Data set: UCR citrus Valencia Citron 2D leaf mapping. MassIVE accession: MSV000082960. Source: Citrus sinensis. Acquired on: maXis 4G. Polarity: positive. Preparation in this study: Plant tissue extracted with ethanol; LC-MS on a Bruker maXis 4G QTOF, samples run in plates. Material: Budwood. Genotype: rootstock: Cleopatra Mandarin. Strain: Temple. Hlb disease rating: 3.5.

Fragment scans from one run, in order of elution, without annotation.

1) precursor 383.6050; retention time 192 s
#m/z intensity
140.0013 27.29
149.0607 20.83
150.0644 29.00
158.0102 26.95
167.0710 22.86
176.0241 22.52
179.0728 26.61
180.0781 24.91
204.0170 45.04
222.0269 76.12
223.0266 21.50
240.0383 20.83
321.0736 42.65
325.1029 22.52
360.0937 21.84
365.0792 100.00
366.1031 53.22
367.1172 36.18

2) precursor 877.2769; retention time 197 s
#m/z intensity
147.0416 4.79
175.0384 11.56
177.0562 9.61
207.0636 100.00
208.0668 12.49
326.1156 4.24
351.1024 6.02
369.1158 8.81
370.1162 6.05

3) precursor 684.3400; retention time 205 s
#m/z intensity
120.0797 20.39
146.0596 12.52
177.0515 8.12
181.0479 13.12
183.1480 43.09
207.0635 10.19
211.1442 20.90
219.0602 9.67
249.1106 23.49
251.1222 8.72
265.1422 8.55
267.1208 10.45
282.1101 8.72
293.1293 20.56
337.1056 8.98
356.1987 12.52
474.2034 10.10
684.3364 100.00

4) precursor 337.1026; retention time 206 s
#m/z intensity
111.9872 6.96
147.0448 6.96
147.1061 6.56
164.0454 5.57
166.8153 6.76
167.0655 11.73
201.0559 6.36
207.0666 5.96
221.0832 9.14
241.0729 6.56
294.1195 7.16
299.2430 5.76
305.0759 10.74
305.1414 8.95
307.1045 6.16
309.0664 5.96
324.0417 5.76
337.1022 100.00

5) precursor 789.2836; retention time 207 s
#m/z intensity
137.0581 17.98
191.0690 10.63
201.0538 19.91
207.0652 25.46
267.1198 12.33
277.0854 11.65
305.0830 47.63
306.0856 17.65
307.0936 10.97
325.1077 36.08
337.1060 100.00
338.1136 23.75
355.1203 91.06
356.1193 21.84
369.1192 12.22
517.1771 36.99
518.1705 14.48
789.2767 10.75

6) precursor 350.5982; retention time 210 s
#m/z intensity
137.0589 12.00
143.0028 11.55
177.0071 15.09
201.0555 15.19
203.0203 24.91
221.0348 19.09
233.0620 9.73
263.0569 9.82
272.0596 36.55
281.0655 35.35
293.0770 14.09
305.0764 14.09
307.0960 20.36
315.0803 100.00
324.0844 9.64
325.1070 46.19
330.0862 11.91
337.1052 11.09

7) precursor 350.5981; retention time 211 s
#m/z intensity
98.9751 14.98
143.0004 11.86
158.9933 15.44
161.0117 17.16
195.0135 12.95
201.0551 14.20
249.0882 13.73
263.0554 16.06
272.0622 22.31
281.0677 48.68
293.0834 22.94
307.0949 13.42
315.0796 100.00
316.0830 14.04
323.0605 19.97
324.0824 23.24
325.1063 59.28
337.1029 26.37

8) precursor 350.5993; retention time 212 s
#m/z intensity
99.9798 17.47
105.0698 14.42
143.0025 25.76
161.0072 14.42
216.0688 15.28
252.0698 22.71
263.0561 16.59
264.1023 21.84
265.0825 33.62
269.0250 19.65
272.0579 27.08
281.0692 24.02
287.0702 32.32
297.0834 14.42
303.0279 14.84
315.0847 100.00
323.0719 17.91
333.1104 14.84

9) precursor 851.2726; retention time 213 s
#m/z intensity
153.0530 21.01
167.0690 58.45
175.0380 21.46
207.0621 23.29
250.0570 26.03
305.1019 29.22
323.0856 31.05
325.1026 34.01
335.0880 26.03
353.1016 100.00
355.1172 38.57
365.0954 23.97
367.1176 27.86
385.1249 56.84
387.1454 29.22
515.1556 22.83
641.1866 24.43
851.2692 21.46

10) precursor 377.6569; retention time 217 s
#m/z intensity
198.0624 2.88
227.0810 2.78
256.1189 2.99
289.1147 2.68
300.0478 2.43
317.1169 3.49
328.1068 2.53
340.6549 4.91
345.6549 2.43
349.1628 2.58
354.6532 18.37
355.1534 3.59
356.6787 2.73
360.1514 4.10
362.6531 13.56
363.6572 2.83
369.1578 3.90
377.6579 100.00

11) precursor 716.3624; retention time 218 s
#m/z intensity
137.0569 16.96
161.0611 7.89
167.0673 11.02
169.1320 30.66
177.0549 16.09
197.1238 11.44
201.0528 7.67
207.0620 7.99
307.0937 7.78
351.1616 7.99
355.1181 15.77
369.1769 10.26
518.2462 8.10
615.3185 7.99
688.3570 11.99
698.3486 10.26
714.3779 53.22
716.3655 100.00

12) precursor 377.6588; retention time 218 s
#m/z intensity
105.0312 10.97
147.0854 8.42
149.0566 12.76
182.0642 10.97
189.0501 12.24
220.0740 8.42
225.0244 11.22
225.0940 7.91
259.1006 11.74
277.0794 8.42
290.0489 9.69
293.0847 9.95
313.0514 9.69
346.7614 9.95
354.6561 11.99
355.1301 13.27
362.0673 8.42
377.6585 100.00
